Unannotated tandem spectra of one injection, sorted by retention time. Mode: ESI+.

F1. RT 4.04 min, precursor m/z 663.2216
#m/z	I
175.0390	34
181.0493	24
203.0315	75
207.0653	60
229.0463	54
275.0375	28
303.1349	17
313.1208	22
337.1167	77
338.1260	25
452.2151	18
455.0800	100
474.1663	30
475.1742	26
478.1988	42
510.2238	44
615.2416	31
661.1373	31

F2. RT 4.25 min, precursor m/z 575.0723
#m/z	I
117.0339	6
145.0283	35
151.0384	12
175.0381	3
177.0549	100
178.0591	5
271.0612	22
272.0682	5
285.0765	3
309.0113	2
327.0174	6
345.0301	3
383.0449	3
461.1685	3
483.1483	4
484.1655	4
573.0378	2

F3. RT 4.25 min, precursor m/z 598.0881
#m/z	I
145.0290	19
151.0381	26
173.0197	26
177.0551	97
199.0359	40
257.0268	10
275.0381	17
309.0072	47
327.0198	31
345.0273	29
363.0378	18
387.0406	14
425.0706	100
426.0697	9
451.0852	16
453.0482	11
471.0569	21
472.0617	9

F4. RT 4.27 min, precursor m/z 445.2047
#m/z	I
155.0322	1
170.0312	1
170.9954	1
177.0589	1
201.0360	2
231.0175	2
249.0305	1
271.0603	1
275.0730	2
313.1631	4
314.1656	1
333.0803	42
334.0841	4
335.0911	4
336.0984	1
347.1354	1
445.2050	100

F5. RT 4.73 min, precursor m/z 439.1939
#m/z	I
220.9248	4
245.0631	10
439.1949	100

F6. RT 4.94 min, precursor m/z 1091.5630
#m/z	I
141.0181	21
145.0496	7
159.0306	14
163.0586	13
177.0420	9
203.1822	12
217.1939	9
339.0897	7
405.3486	23
406.3603	7
423.3638	100
424.3654	37
441.3752	22
555.4199	10
556.4031	8
573.4144	12
574.4200	7
599.3915	9

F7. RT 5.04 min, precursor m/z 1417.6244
#m/z	I
207.0675	7
289.0898	5
1417.6206	100

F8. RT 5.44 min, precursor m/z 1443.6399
#m/z	I
109.0295	16
136.0775	6
159.0939	10
169.0490	21
170.0516	4
271.0791	4
331.1020	18
332.1054	3
415.2374	11
421.3549	3
439.3584	5
457.3697	6
507.1303	4
615.3887	3
959.4857	5
960.5088	6
981.4902	4
1443.6412	100

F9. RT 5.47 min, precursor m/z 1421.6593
#m/z	I
109.0293	30
129.0556	6
139.0412	4
141.0219	3
169.0499	100
170.0557	11
211.0613	9
271.0820	25
331.1024	62
332.1114	5
421.3475	10
422.3547	5
423.3754	3
439.3588	15
440.3593	9
457.3647	13
458.3631	4
633.3969	3

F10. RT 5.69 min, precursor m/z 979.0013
#m/z	I
85.0306	5
159.0960	5
161.1338	5
163.0611	6
203.1803	5
219.1787	6
423.3632	11
441.3746	8
461.1291	7
497.0753	9
499.2371	28
499.7456	11
500.2376	6
523.1276	100
524.1321	18
539.0886	12
541.1440	5
749.2977	6

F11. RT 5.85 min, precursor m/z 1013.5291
#m/z	I
129.0536	11
141.0181	15
203.1785	11
405.3505	24
423.3621	100
424.3714	18
425.3696	10
441.3741	15
511.3760	24
512.3792	13
689.3288	33
690.3384	21
951.4520	18
952.4629	15
957.4872	31
958.4836	12
1010.4351	11
1011.4266	19

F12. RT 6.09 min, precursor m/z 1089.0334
#m/z	I
85.0281	13
127.0401	16
129.0536	26
145.0495	50
146.0537	7
147.0645	9
405.3486	8
423.3643	20
424.3695	10
445.1329	11
489.1250	10
507.1343	100
508.1373	20
945.4856	7
963.4649	15
964.4626	8
965.4643	5
981.4771	7

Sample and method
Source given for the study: food metagenome
MS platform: maXis
Study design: Untargeted LC-MS/MS of peanut-based food products (peanut powder with amylase, corn-soy blends, ready-to-use supplementary food) extracted with ethanol or methanol. The design compares extraction solvents across products.
Sample: material: peanut powder with amylase; method: C18 RP-UHPLC maXis positive; extract: methanol
Project: Peanut powders and RUSF
Repository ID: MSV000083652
